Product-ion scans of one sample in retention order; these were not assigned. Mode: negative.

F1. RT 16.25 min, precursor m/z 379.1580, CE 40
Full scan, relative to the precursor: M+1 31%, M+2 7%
116.928;100.00
99.926;56.74
379.159;25.54
115.921;19.74
100.933;17.94
84.938;8.81

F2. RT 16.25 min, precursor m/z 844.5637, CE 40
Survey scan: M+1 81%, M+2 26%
303.233;100.00
283.263;82.32
78.959;67.82
751.874;52.54
638.337;52.15
463.151;48.29
445.332;45.51
228.039;43.65

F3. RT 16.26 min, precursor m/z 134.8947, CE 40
134.895;100.00
99.926;6.82

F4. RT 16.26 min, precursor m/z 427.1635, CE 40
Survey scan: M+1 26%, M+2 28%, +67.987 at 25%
90.933;100.00
369.159;60.64
116.928;19.97
92.080;15.75
204.947;13.38

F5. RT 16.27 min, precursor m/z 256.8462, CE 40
116.929;100.00
99.926;7.32

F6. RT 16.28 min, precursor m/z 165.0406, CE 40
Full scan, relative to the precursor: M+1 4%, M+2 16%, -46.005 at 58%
149.010;100.00
66.009;8.15
165.041;7.40
91.022;6.67
93.001;6.14
96.969;5.66
74.990;5.43
116.929;5.37
82.041;4.04
157.973;3.45

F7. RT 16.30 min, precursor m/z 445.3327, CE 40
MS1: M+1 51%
445.335;100.00
134.142;10.36
435.799;9.39
297.818;9.31
165.963;8.84
111.099;8.76
69.076;8.76

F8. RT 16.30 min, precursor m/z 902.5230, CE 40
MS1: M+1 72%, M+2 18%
116.929;100.00
99.926;6.95

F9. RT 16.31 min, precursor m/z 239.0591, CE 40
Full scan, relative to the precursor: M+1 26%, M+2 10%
223.029;100.00
74.990;18.77
91.022;15.32
93.001;13.57
149.010;5.63
107.844;2.61
200.257;2.60
172.787;2.43
126.143;2.38

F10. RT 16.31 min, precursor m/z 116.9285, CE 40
116.929;100.00
99.926;33.33
100.926;1.16

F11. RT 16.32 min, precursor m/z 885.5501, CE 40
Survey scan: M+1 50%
78.959;100.00
885.550;81.45
822.926;54.00
158.956;52.10
301.878;46.90
116.929;45.75

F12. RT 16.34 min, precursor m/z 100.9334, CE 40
100.933;100.00
83.931;1.39

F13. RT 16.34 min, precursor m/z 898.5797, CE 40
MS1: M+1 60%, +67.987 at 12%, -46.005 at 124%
112.986;100.00
116.929;79.30
549.375;17.24
232.234;16.47
191.223;14.77

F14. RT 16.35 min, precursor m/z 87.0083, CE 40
87.008;100.00
60.712;13.94
76.503;12.95

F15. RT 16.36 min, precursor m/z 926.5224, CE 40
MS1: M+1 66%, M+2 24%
116.929;100.00
99.926;7.23

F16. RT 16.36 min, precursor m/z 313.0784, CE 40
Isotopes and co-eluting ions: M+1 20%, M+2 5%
91.022;100.00
93.001;40.23
74.990;31.45
87.093;3.72
54.025;2.84

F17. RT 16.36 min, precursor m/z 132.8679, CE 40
132.868;100.00
65.014;2.26
115.920;1.17
97.931;1.09
91.030;0.99
106.041;0.89
67.030;0.59

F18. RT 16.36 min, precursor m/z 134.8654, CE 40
134.866;100.00
99.926;18.82

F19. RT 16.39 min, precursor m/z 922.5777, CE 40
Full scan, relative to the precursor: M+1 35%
112.985;100.00
455.533;16.22
71.839;13.71
137.681;13.29
151.038;12.72

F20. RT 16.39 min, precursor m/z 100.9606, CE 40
100.961;100.00
83.930;3.72

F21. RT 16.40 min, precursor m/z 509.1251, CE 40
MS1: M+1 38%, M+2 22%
99.926;100.00
92.088;33.28
258.097;24.89
233.163;23.78
380.367;22.68
111.145;22.18
325.238;22.17
278.993;21.96
196.767;21.72
231.079;21.48

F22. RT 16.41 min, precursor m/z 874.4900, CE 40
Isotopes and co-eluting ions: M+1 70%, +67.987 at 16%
116.929;100.00
99.926;4.31
420.215;3.03
393.989;2.96
573.673;2.38
236.926;2.34
329.769;2.33
235.004;2.22

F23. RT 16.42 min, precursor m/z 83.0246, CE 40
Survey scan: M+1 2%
83.025;100.00
66.959;1.01
51.974;0.82
68.001;0.81

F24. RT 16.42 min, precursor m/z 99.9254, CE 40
99.926;100.00
97.931;6.73
83.931;0.95

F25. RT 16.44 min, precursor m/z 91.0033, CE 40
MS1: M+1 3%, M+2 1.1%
65.014;100.00
50.931;82.08
61.255;79.15

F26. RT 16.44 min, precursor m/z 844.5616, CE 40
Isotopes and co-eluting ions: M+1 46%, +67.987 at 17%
283.264;100.00
78.959;51.81
303.232;42.07
537.898;32.59
389.906;29.91

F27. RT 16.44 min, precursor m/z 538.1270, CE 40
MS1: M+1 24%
99.926;100.00
118.925;40.67
501.075;29.81
191.010;27.73
174.944;25.12
305.035;24.80
210.837;24.12
61.898;23.89

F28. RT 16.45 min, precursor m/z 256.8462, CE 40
116.929;100.00
99.926;8.91

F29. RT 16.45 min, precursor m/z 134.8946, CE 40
134.895;100.00
99.926;6.66
65.014;0.81

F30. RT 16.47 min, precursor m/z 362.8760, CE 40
354.075;100.00
99.925;96.29
211.985;92.97
197.055;91.55
190.211;87.26
146.194;86.72

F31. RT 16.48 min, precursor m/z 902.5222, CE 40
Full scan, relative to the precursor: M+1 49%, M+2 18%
116.929;100.00
99.926;5.74
92.081;3.31

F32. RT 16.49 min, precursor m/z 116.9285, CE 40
116.929;100.00
99.926;33.84
100.926;0.93

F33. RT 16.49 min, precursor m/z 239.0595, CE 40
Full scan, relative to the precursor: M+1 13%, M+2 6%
223.029;100.00
93.001;15.92
91.022;15.70
74.990;14.14
149.010;12.13
206.997;4.46
116.929;2.60
153.102;2.09

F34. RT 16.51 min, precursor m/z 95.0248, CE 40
79.957;100.00
95.025;98.94
68.014;31.32

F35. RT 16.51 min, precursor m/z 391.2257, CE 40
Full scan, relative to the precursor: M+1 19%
255.233;100.00
207.781;11.63
158.003;11.58
70.167;10.89

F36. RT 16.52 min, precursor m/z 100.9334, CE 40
100.933;100.00
83.930;1.39

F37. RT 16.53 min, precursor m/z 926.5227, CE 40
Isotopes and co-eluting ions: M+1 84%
116.929;100.00
99.926;7.81

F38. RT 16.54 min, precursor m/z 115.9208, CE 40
99.926;100.00
97.931;9.16
89.014;2.84

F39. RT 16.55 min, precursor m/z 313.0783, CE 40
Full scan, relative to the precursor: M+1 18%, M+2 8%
91.022;100.00
93.001;34.03
74.990;32.20
265.747;2.80
59.967;2.45
76.025;2.44
90.934;2.32

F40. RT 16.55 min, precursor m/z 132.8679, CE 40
132.868;100.00
65.014;2.56
91.030;0.99
67.030;0.81
97.932;0.74
106.041;0.62
102.866;0.57

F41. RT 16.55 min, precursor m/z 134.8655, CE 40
134.866;100.00
99.926;17.29

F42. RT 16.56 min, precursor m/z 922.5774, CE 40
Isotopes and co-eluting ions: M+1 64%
112.986;100.00
116.929;24.05
82.912;17.07
303.109;16.97
810.438;16.80
132.977;15.41
100.132;14.77
157.159;14.05

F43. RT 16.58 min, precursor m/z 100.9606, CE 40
100.961;100.00
83.930;4.78

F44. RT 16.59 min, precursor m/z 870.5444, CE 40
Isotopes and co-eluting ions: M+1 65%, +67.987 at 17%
112.986;100.00
120.597;25.88
385.570;25.71
209.013;24.88
109.759;23.94
110.759;20.43
65.849;20.23

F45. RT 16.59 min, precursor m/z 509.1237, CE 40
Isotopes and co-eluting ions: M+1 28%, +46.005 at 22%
99.926;100.00
509.125;32.03
177.939;24.29
380.738;20.23
203.040;19.67
179.920;19.53
79.958;18.95
94.020;17.03

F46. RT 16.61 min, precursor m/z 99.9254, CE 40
99.926;100.00
97.931;8.51

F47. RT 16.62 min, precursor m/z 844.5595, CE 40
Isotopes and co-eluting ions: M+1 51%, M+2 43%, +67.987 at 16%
794.570;100.00
283.265;89.06
78.959;82.28
303.233;78.66
577.179;47.22
186.080;41.92
238.086;39.77

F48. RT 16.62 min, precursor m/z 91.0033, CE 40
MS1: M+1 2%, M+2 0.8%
50.003;100.00
65.014;94.39
59.649;86.25
58.576;85.88
58.293;78.12

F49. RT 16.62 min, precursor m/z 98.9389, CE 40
98.939;100.00
71.013;2.14
78.966;1.81
60.089;1.75
94.030;1.59

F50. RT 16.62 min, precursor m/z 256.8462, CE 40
116.929;100.00
99.926;8.61

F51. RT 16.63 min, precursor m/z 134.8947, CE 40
134.895;100.00
99.926;8.14

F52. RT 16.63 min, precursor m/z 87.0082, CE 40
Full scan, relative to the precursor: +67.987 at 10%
87.008;100.00
72.317;14.77
79.301;14.23
74.042;13.71
57.560;11.93
50.880;11.15

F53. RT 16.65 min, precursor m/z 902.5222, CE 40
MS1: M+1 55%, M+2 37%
116.929;100.00
99.926;6.81

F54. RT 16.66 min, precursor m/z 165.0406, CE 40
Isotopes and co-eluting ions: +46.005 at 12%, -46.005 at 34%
149.010;100.00
165.041;10.22
91.022;9.29
74.990;7.54
93.001;3.63
66.009;3.38
121.905;2.42
96.969;2.26

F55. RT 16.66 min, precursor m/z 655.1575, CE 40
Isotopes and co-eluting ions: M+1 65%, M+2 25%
91.022;100.00
149.010;34.81
223.028;24.58
74.990;21.25
93.001;21.03
165.041;19.37
180.125;18.36
516.316;17.90
483.530;17.10
634.331;16.91

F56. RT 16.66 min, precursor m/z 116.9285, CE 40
116.929;100.00
99.926;32.96
100.926;0.93

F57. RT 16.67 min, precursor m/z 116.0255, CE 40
99.926;100.00

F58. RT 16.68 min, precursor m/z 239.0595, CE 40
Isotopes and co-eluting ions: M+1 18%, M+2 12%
223.029;100.00
91.022;16.15
74.990;15.70
93.001;13.13
149.010;9.22
194.907;2.34
206.997;2.18

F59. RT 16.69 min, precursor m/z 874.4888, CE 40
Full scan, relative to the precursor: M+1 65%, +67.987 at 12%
116.929;100.00
99.926;3.43
471.729;2.48
428.263;2.37
188.121;2.29
374.938;2.15

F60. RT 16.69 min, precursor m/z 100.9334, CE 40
100.933;100.00
83.930;1.78

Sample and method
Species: Canis lupus familiaris
MS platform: Thermo Q Exactive Orbitrap
Sample: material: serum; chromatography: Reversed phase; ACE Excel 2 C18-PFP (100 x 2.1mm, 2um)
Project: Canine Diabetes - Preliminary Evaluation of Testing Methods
